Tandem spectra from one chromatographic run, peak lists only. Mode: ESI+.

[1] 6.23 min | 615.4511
mz;Int.
89.060;0.04
133.087;0.05
177.113;0.03
227.202;1.00
228.205;0.14
597.421;0.15
598.424;0.05
615.451;0.17

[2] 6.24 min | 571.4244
mz;Int.
89.060;0.04
133.087;0.04
227.201;1.00
228.205;0.16
553.395;0.14
554.398;0.05
571.425;0.09

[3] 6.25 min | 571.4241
mz;Int.
89.060;0.03
133.086;0.04
177.112;0.02
227.201;1.00
228.205;0.15
553.394;0.18
554.398;0.05
571.424;0.12

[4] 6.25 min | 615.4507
mz;Int.
89.060;0.04
133.086;0.05
227.201;1.00
228.204;0.16
597.421;0.12
598.425;0.04
615.450;0.13

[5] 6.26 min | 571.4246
mz;Int.
89.060;0.03
133.086;0.04
177.113;0.02
227.201;1.00
228.205;0.15
553.395;0.18
554.398;0.06
571.425;0.12

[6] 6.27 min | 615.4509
mz;Int.
89.060;0.05
133.087;0.05
227.202;1.00
228.205;0.15
597.422;0.11
598.425;0.04
615.452;0.12

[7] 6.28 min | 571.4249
mz;Int.
89.060;0.04
133.087;0.04
227.202;1.00
228.205;0.15
553.395;0.14
554.399;0.04
571.426;0.09

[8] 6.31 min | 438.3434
mz;Int.
227.202;1.00
228.205;0.14
421.317;0.11
422.320;0.02
438.343;0.03

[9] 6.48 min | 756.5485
mz;Int.
89.059;0.19
133.085;0.17
177.115;0.13
227.204;0.09
309.275;0.10
323.257;0.11
325.274;1.00
326.277;0.18
327.282;0.16
739.513;0.09
753.439;0.09
754.477;0.08
754.539;0.09
756.542;0.57

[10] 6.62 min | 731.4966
mz;Int.
89.059;0.03
227.202;1.00
228.205;0.15
253.217;0.05
731.498;0.19

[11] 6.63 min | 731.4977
mz;Int.
89.060;0.02
133.086;0.03
227.201;1.00
228.204;0.12
229.207;0.02
253.217;0.04
271.231;0.02
728.517;0.03
731.497;0.20

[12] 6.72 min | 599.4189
mz;Int.
133.085;0.03
227.201;1.00
228.205;0.13
255.232;0.02
599.420;0.20

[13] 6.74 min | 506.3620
mz;Int.
89.061;0.09
133.086;0.10
177.112;0.06
211.207;0.05
221.137;0.03
227.201;0.43
254.144;0.03
255.233;1.00
256.236;0.17
395.228;0.02
497.851;0.03
498.353;0.03
500.326;0.05
506.357;0.03

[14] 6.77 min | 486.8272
mz;Int.
81.070;0.05
87.044;0.02
89.060;0.09
109.103;0.02
133.088;0.08
177.112;0.04
211.207;0.06
255.232;1.00
256.237;0.19
413.256;0.05
478.814;0.02
485.271;0.15

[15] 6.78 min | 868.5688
mz;Int.
89.059;0.01
133.088;0.01
255.232;0.11
256.237;0.09
257.240;0.03
639.357;0.02
864.619;0.09
865.619;0.03
868.569;1.00

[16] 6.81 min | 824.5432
mz;Int.
255.233;0.08
256.237;0.07
257.239;0.03
595.329;0.03
820.588;0.06
821.589;0.03
824.544;1.00

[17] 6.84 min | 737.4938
mz;Int.
735.487;1.00
737.493;0.11

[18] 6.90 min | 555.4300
mz;Int.
89.060;0.02
133.086;0.02
255.233;1.00
256.236;0.19
257.240;0.02
537.400;0.15
538.403;0.05
555.429;0.08

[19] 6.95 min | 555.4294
mz;Int.
89.060;0.03
133.086;0.02
255.233;1.00
256.236;0.17
537.400;0.14
538.404;0.04
555.430;0.06

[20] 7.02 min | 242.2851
mz;Int.
85.101;0.12
99.115;0.02
113.134;0.02
143.000;0.03
155.973;0.02
167.004;0.02
205.897;0.02
232.885;0.01
242.287;1.00

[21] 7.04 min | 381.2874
mz;Int.
96.088;0.28
118.090;0.34
122.071;0.30
165.095;0.34
171.137;0.30
227.122;0.27
255.233;1.00
256.240;0.38
275.202;0.28
292.241;0.26
318.698;0.37
322.210;0.28
363.315;0.46
379.357;0.54

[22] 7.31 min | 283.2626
mz;Int.
91.052;0.08
98.984;0.09
112.085;0.11
119.087;0.09
128.146;0.07
181.052;0.06
222.219;0.09
243.283;0.05
249.927;0.07
283.267;1.00

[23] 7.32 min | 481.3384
mz;Int.
87.044;0.04
89.060;0.21
90.065;0.04
124.079;0.02
133.088;0.19
175.095;0.03
177.111;0.16
221.135;0.02
240.241;0.02
283.264;1.00
284.265;0.17
285.270;0.03
479.332;0.21

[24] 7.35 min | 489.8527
mz;Int.
87.045;0.04
89.060;0.05
95.086;0.03
133.085;0.11
171.136;0.06
177.111;0.08
221.138;0.04
239.238;0.05
283.264;1.00
284.266;0.20
488.297;0.08

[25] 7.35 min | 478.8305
mz;Int.
85.103;0.02
89.060;0.16
95.086;0.02
109.103;0.02
133.086;0.14
177.113;0.07
221.137;0.03
239.238;0.05
283.264;1.00
284.268;0.20
470.318;0.02

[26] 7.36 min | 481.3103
mz;Int.
87.044;0.03
89.059;0.17
133.087;0.20
177.114;0.11
221.141;0.04
239.239;0.04
283.264;1.00
284.268;0.16
470.815;0.02
479.335;0.03
481.308;0.66

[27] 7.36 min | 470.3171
mz;Int.
81.071;0.03
89.059;0.08
97.101;0.02
123.116;0.02
124.082;0.02
133.085;0.06
177.110;0.04
188.105;0.02
210.111;0.02
239.238;0.06
283.264;1.00
284.266;0.19
351.198;0.02
470.313;0.04

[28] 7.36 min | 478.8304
mz;Int.
85.102;0.02
89.060;0.14
133.085;0.17
144.076;0.02
155.099;0.02
177.113;0.11
188.104;0.03
239.238;0.04
283.264;1.00
284.268;0.21
470.318;0.03
470.823;0.02
478.829;0.02

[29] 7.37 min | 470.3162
mz;Int.
85.100;0.03
89.060;0.10
95.085;0.02
97.103;0.03
133.085;0.12
166.089;0.03
177.113;0.04
239.239;0.06
283.264;1.00
284.269;0.16
285.272;0.03
322.314;0.02
377.212;0.06
467.791;0.02

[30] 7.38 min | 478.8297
mz;Int.
85.098;0.02
89.061;0.07
95.085;0.02
133.086;0.10
177.110;0.05
239.244;0.05
255.236;0.06
283.170;0.02
283.225;0.03
283.264;1.00
284.267;0.23
470.316;0.02

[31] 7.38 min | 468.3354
mz;Int.
85.101;0.05
87.042;0.03
89.061;0.09
97.103;0.03
109.103;0.03
133.088;0.03
177.113;0.08
239.236;0.08
261.131;0.03
283.264;1.00
284.267;0.24
285.276;0.03
466.279;0.06
466.793;0.04

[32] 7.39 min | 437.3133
mz;Int.
85.100;0.04
89.059;0.22
109.102;0.02
133.087;0.29
134.089;0.02
155.098;0.03
177.114;0.21
239.237;0.07
265.167;0.02
283.265;1.00
284.266;0.17
285.266;0.03
434.775;0.04

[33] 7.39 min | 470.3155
mz;Int.
87.046;0.05
89.059;0.11
95.083;0.03
133.086;0.05
155.098;0.04
166.091;0.05
177.117;0.08
188.102;0.03
239.238;0.04
240.244;0.03
283.263;1.00
284.268;0.17
285.267;0.02
347.173;0.02

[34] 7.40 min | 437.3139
mz;Int.
85.100;0.04
87.045;0.04
89.061;0.18
95.087;0.05
98.984;0.03
133.087;0.29
155.104;0.03
177.113;0.16
199.130;0.03
221.141;0.06
239.233;0.04
283.264;1.00
284.267;0.14
434.273;0.03

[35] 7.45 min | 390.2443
mz;Int.
81.069;0.09
83.083;0.10
133.088;0.16
185.076;0.10
196.087;0.22
221.139;0.12
239.146;0.14
251.083;0.18
258.175;0.15
277.089;0.10
283.266;0.26
344.320;0.11
357.983;0.10
390.248;1.00

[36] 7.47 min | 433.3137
mz;Int.
98.989;0.11
111.119;0.09
117.092;0.07
165.162;0.07
167.103;0.07
194.977;0.06
255.234;1.00
256.241;0.15
283.263;0.13
284.266;0.08
331.185;0.06
355.279;0.07
377.270;0.06
431.343;0.07

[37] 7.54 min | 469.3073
mz;Int.
89.062;0.28
97.102;0.62
135.121;0.36
177.109;0.41
187.059;0.33
232.091;0.40
243.218;0.45
248.213;0.34
283.264;1.00
303.126;0.37
309.276;0.33
310.288;0.29
351.297;0.31
467.291;0.31

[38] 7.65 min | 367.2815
mz;Int.
97.107;0.07
123.123;0.12
134.099;0.08
139.149;0.10
170.155;0.08
179.163;0.09
189.148;0.07
202.997;0.09
253.093;0.06
307.302;0.05
365.292;0.08
365.329;0.14
367.285;1.00

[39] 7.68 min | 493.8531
mz;Int.
89.061;0.11
95.086;0.03
115.072;0.02
124.079;0.03
133.085;0.11
177.106;0.03
188.103;0.02
215.164;0.03
283.263;1.00
284.269;0.20
285.276;0.03
309.281;0.03
477.381;0.14
478.378;0.03

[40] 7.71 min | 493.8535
mz;Int.
85.102;0.08
89.061;0.10
133.089;0.15
157.126;0.07
176.164;0.06
255.231;0.18
283.264;1.00
284.269;0.19
289.152;0.05
373.218;0.05
459.272;0.05
474.353;0.05
477.374;0.07
485.345;0.07

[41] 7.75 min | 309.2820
mz;Int.
82.075;0.04
83.085;0.06
95.088;0.08
97.106;0.09
98.103;0.04
107.084;0.04
109.101;0.03
121.098;0.04
135.117;0.04
161.035;0.04
268.301;0.05
284.853;0.05
289.258;0.04
309.280;1.00

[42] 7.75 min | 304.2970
mz;Int.
80.050;1.00
91.053;0.50
173.100;0.53
302.306;0.50

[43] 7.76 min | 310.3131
mz;Int.
83.086;1.00
93.073;0.36
105.067;0.27
109.099;0.30
111.077;0.37
121.103;0.29
124.122;0.38
135.119;0.37
149.129;0.33
151.099;0.30
205.892;0.34
222.895;0.26
308.270;0.31
308.333;0.31

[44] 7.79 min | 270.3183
mz;Int.
85.101;1.00
113.131;0.35
125.061;0.42
226.255;0.30
237.058;0.40

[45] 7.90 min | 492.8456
mz;Int.
87.045;0.05
89.059;0.22
133.086;0.22
155.100;0.03
171.138;0.05
177.117;0.10
199.172;0.03
221.140;0.03
227.201;0.04
267.266;0.04
298.280;0.03
311.244;0.04
311.296;1.00
312.300;0.23

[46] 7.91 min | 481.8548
mz;Int.
81.069;0.04
87.044;0.04
89.060;0.17
95.087;0.05
131.072;0.03
133.087;0.10
144.080;0.04
171.139;0.05
177.114;0.06
284.261;0.03
311.295;1.00
312.298;0.22
463.400;0.04
480.303;0.04

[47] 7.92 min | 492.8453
mz;Int.
85.100;0.02
89.060;0.10
133.085;0.13
177.111;0.06
227.204;0.04
267.271;0.03
311.295;1.00
312.300;0.17

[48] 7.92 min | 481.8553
mz;Int.
87.044;0.04
89.059;0.09
95.090;0.03
133.087;0.16
166.094;0.06
171.139;0.03
177.112;0.06
227.200;0.03
239.146;0.04
267.271;0.07
311.296;1.00
312.297;0.16
463.400;0.11
480.301;0.04

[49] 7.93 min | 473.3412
mz;Int.
85.100;0.03
87.044;0.03
89.060;0.27
95.085;0.02
133.087;0.26
134.088;0.03
171.139;0.04
177.114;0.10
199.125;0.03
221.138;0.05
267.271;0.04
311.295;1.00
312.298;0.24
313.309;0.02

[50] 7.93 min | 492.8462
mz;Int.
89.061;0.24
90.063;0.02
123.118;0.03
133.085;0.11
143.109;0.03
171.139;0.04
177.112;0.04
221.137;0.03
267.267;0.04
283.265;0.02
311.295;1.00
312.297;0.18
313.304;0.04

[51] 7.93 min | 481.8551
mz;Int.
81.070;0.07
87.045;0.04
89.061;0.14
95.086;0.04
133.084;0.08
166.091;0.04
267.272;0.06
311.294;1.00
312.298;0.17
313.303;0.04
463.400;0.14
464.402;0.06
479.283;0.04
480.295;0.03

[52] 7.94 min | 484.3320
mz;Int.
89.061;0.13
95.085;0.03
133.085;0.07
134.090;0.03
175.137;0.03
177.113;0.06
188.105;0.02
210.123;0.03
267.267;0.07
268.262;0.03
311.294;1.00
312.300;0.26
351.198;0.02
377.217;0.02

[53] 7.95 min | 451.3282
mz;Int.
87.044;0.04
89.060;0.34
95.084;0.06
102.068;0.05
133.087;0.20
155.100;0.04
171.136;0.13
172.140;0.05
177.114;0.08
227.201;0.11
267.266;0.05
311.294;1.00
312.296;0.21
313.308;0.04

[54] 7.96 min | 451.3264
mz;Int.
89.060;0.29
95.087;0.05
131.074;0.03
133.087;0.30
134.090;0.04
171.137;0.10
177.111;0.06
178.119;0.04
227.201;0.07
267.266;0.03
311.257;0.06
311.296;1.00
312.300;0.22
449.295;0.03

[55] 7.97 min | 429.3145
mz;Int.
85.105;0.04
89.058;0.27
90.064;0.05
109.105;0.05
123.119;0.05
133.085;0.24
171.140;0.08
177.113;0.25
221.141;0.04
227.199;0.12
267.266;0.07
311.295;1.00
312.296;0.17
371.229;0.04

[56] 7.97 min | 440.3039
mz;Int.
87.041;0.30
97.102;0.27
119.088;0.27
123.118;0.26
133.088;0.22
223.964;0.47
228.205;0.32
267.266;0.24
281.247;0.23
311.292;1.00
312.298;0.58
418.261;0.32
438.505;0.63

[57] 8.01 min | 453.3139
mz;Int.
98.984;0.51
107.069;0.21
133.092;0.57
171.141;0.25
177.113;0.65
226.221;0.31
244.043;0.31
309.195;0.26
311.297;1.00
312.301;0.91
347.203;0.26
404.150;0.22
410.266;0.21
451.346;0.24

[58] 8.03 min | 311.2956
mz;Int.
81.072;0.01
85.103;0.01
88.075;0.01
95.084;0.01
219.975;0.01
224.204;0.01
283.176;0.01
311.296;1.00

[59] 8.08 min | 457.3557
mz;Int.
85.104;0.05
163.113;0.05
177.114;0.07
183.117;0.06
283.242;0.04
304.293;0.05
311.295;1.00
312.298;0.20
439.040;0.06
454.532;0.05
455.314;0.05
455.371;0.04
457.353;0.67

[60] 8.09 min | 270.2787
mz;Int.
85.102;0.07
109.105;0.05
270.281;1.00

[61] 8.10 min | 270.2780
mz;Int.
85.100;0.03
95.082;0.03
97.098;0.02
99.117;0.02
123.117;0.02
133.087;0.02
218.024;0.03
231.863;0.02
252.272;0.03
254.247;0.03
267.008;0.02
270.281;1.00

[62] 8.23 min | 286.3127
mz;Int.
83.083;0.44
88.077;0.41
105.072;1.00
117.068;0.92
242.197;0.51
284.333;0.85

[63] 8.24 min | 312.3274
mz;Int.
81.071;0.03
83.074;0.02
85.099;0.02
107.086;0.02
131.090;0.02
146.093;0.02
208.039;0.02
239.903;0.02
271.283;0.02
274.092;0.02
288.124;0.03
300.769;0.02
310.313;0.04
312.328;1.00

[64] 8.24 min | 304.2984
mz;Int.
80.050;0.06
99.076;0.06
110.101;0.05
205.111;0.05
300.893;0.06
302.315;0.04
304.302;1.00

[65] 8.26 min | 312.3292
mz;Int.
85.101;0.02
123.121;0.03
142.163;0.02
164.859;0.02
202.868;0.03
213.166;0.03
227.199;0.03
254.140;0.02
267.985;0.02
270.283;0.02
303.273;0.02
308.892;0.04
310.779;0.04
312.329;1.00

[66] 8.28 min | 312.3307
mz;Int.
81.069;0.05
97.102;0.04
112.121;0.05
139.117;0.04
186.965;0.03
239.173;0.04
261.273;0.04
269.308;0.05
270.275;0.08
271.284;0.03
284.305;0.03
312.327;1.00

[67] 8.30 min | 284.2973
mz;Int.
177.117;0.06
205.197;0.07
227.204;0.07
282.274;0.08
284.293;1.00

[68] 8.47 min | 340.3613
mz;Int.
83.083;0.10
95.088;0.09
109.100;0.09
145.102;0.07
150.834;0.29
170.157;0.10
194.197;0.08
254.085;0.09
254.248;0.07
284.292;0.15
324.327;0.07
338.342;0.56
338.807;0.07
340.357;1.00

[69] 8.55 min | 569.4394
mz;Int.
81.030;0.54
101.100;0.30
115.112;0.94
117.092;0.97
173.154;1.00
175.133;0.50
185.135;0.46
214.158;0.20
227.201;0.75
231.194;0.66
233.178;0.31
283.280;0.25
311.298;0.31
566.408;0.23

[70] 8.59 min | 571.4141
mz;Int.
81.031;0.29
99.079;0.20
115.109;1.00
117.091;0.34
133.088;0.21
173.153;0.89
175.133;0.44
214.158;0.27
227.200;0.48
231.197;0.69
272.194;0.28
309.284;0.35
310.277;0.20
569.409;0.77

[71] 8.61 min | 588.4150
mz;Int.
115.112;0.06
117.090;0.05
177.111;0.08
183.175;0.06
199.171;0.06
227.202;1.00
228.206;0.18
309.279;0.10
311.292;0.06
585.438;0.10
585.914;0.09
586.049;0.11
586.415;0.11
586.914;0.05

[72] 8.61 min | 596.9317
mz;Int.
89.056;0.05
111.117;0.04
115.076;0.06
117.095;0.04
123.120;0.06
133.090;0.04
227.201;1.00
228.204;0.11
255.235;0.06
311.296;0.14
339.326;0.05
359.279;0.04
595.367;0.04
595.421;0.20

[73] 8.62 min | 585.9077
mz;Int.
89.060;0.06
123.117;0.04
133.088;0.05
199.133;0.07
199.172;0.04
227.200;1.00
228.206;0.15
229.141;0.05
309.279;0.05
558.016;0.04
582.403;0.07
582.912;0.12
583.409;0.05
585.900;0.08

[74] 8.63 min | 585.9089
mz;Int.
89.059;0.04
109.106;0.02
183.175;0.03
199.136;0.03
199.168;0.05
227.201;1.00
228.205;0.13
309.278;0.03
345.355;0.04
582.911;0.05
583.372;0.03
583.431;0.06
583.947;0.02
585.907;0.14

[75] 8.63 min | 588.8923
mz;Int.
87.045;0.05
117.093;0.05
133.087;0.04
171.141;0.08
199.134;0.06
227.201;1.00
228.204;0.16
255.232;0.05
309.276;0.04
585.413;0.04
585.910;0.21
586.414;0.11
586.910;0.05
588.886;0.30

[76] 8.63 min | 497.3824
mz;Int.
87.041;0.13
98.984;0.09
111.111;0.09
155.020;0.07
155.072;0.08
171.136;0.07
304.220;0.08
317.323;0.09
319.336;0.14
494.567;0.32
495.390;0.17
495.577;0.17
495.865;0.08
497.379;1.00

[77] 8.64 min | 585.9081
mz;Int.
95.084;0.03
117.093;0.03
177.115;0.07
199.173;0.06
227.201;1.00
228.206;0.19
255.230;0.04
309.274;0.03
525.422;0.03
558.017;0.07
582.893;0.03
583.419;0.11
583.930;0.06
585.914;0.26

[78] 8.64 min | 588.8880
mz;Int.
89.060;0.04
171.142;0.04
178.105;0.03
199.166;0.05
227.200;1.00
228.204;0.11
255.234;0.05
301.207;0.03
309.274;0.03
585.913;0.26
586.049;0.05
586.414;0.22
586.919;0.09
588.889;0.53

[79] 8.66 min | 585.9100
mz;Int.
117.096;0.03
123.117;0.03
133.086;0.04
171.137;0.03
183.173;0.06
199.171;0.08
227.202;1.00
228.204;0.24
255.233;0.07
345.349;0.05
582.903;0.04
583.444;0.04
583.925;0.07
585.909;0.39

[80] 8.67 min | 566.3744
mz;Int.
85.100;0.05
97.101;0.03
175.131;0.03
199.123;0.03
199.171;0.06
227.203;1.00
228.203;0.11
282.280;0.05
299.284;0.03
310.318;0.12
563.375;0.03
563.895;0.15
564.388;0.16
566.374;0.84

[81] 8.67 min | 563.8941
mz;Int.
87.042;0.04
89.061;0.04
175.154;0.03
183.174;0.04
227.201;1.00
228.203;0.12
247.220;0.02
255.235;0.07
256.240;0.03
282.279;0.03
310.309;0.07
311.296;0.04
561.326;0.08
563.895;0.16

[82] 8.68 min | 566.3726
mz;Int.
133.088;0.04
199.168;0.08
227.202;0.70
228.206;0.09
255.237;0.04
279.184;0.03
282.280;0.07
283.267;0.05
310.316;0.04
311.292;0.03
563.363;0.03
563.890;0.09
564.393;0.09
566.374;1.00

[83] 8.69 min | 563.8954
mz;Int.
83.084;0.07
171.138;0.07
183.176;0.07
199.168;0.05
227.203;1.00
228.204;0.27
255.232;0.07
257.174;0.06
282.283;0.05
283.266;0.09
561.311;0.06
561.425;0.06
562.325;0.06
563.894;0.24

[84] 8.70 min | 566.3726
mz;Int.
199.172;0.07
227.201;0.67
228.200;0.08
282.285;0.10
283.260;0.04
283.283;0.05
299.308;0.08
310.295;0.04
310.319;0.07
345.231;0.04
563.351;0.05
563.893;0.13
564.379;0.09
566.374;1.00

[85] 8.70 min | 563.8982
mz;Int.
133.089;0.05
227.202;1.00
228.207;0.11
255.228;0.07
282.284;0.10
283.264;0.04
306.232;0.04
323.209;0.07
515.312;0.04
560.364;0.05
561.320;0.18
561.393;0.06
562.338;0.05
563.895;0.19

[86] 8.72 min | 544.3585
mz;Int.
85.102;0.04
109.098;0.05
133.084;0.07
186.124;0.05
199.172;0.06
215.986;0.06
227.202;0.75
228.205;0.07
229.205;0.07
442.286;0.05
499.197;0.05
541.874;0.08
542.418;0.05
544.362;1.00

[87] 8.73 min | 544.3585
mz;Int.
89.063;0.05
99.082;0.07
117.094;0.06
121.101;0.05
171.140;0.09
199.171;0.05
207.069;0.06
227.202;0.25
228.209;0.15
283.262;0.06
302.722;0.05
505.466;0.06
542.378;0.07
544.361;1.00

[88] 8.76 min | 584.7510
mz;Int.
81.033;0.51
86.059;1.00
102.077;0.42
117.090;0.77
131.100;0.41
133.086;0.53
144.105;0.60
171.140;0.57
172.110;0.37
193.146;0.44
210.817;0.56
230.161;0.38
331.207;0.39
581.447;0.68

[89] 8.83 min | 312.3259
mz;Int.
89.064;0.77
177.168;1.00
262.930;0.95
270.324;0.59
295.325;0.39
310.315;0.55

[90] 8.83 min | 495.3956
mz;Int.
87.046;0.19
95.085;0.21
98.983;1.00
116.979;0.21
116.993;0.21
234.103;0.13
235.180;0.13
267.171;0.43
299.261;0.11
435.235;0.12
435.364;0.53
437.379;0.13
457.338;0.19
492.416;0.15

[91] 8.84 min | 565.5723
mz;Int.
98.987;0.14
175.104;0.11
270.244;0.11
282.283;0.48
283.285;0.27
309.277;0.11
309.327;0.26
310.313;0.44
311.314;0.17
327.339;0.15
555.829;0.13
563.342;0.17
563.384;0.18
565.570;1.00

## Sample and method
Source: Homo sapiens
MS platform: maXis
Study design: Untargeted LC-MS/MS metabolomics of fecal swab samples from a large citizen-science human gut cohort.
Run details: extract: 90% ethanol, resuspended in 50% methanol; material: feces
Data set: AmericanGut3K dataset
Keywords: Fecal
MassIVE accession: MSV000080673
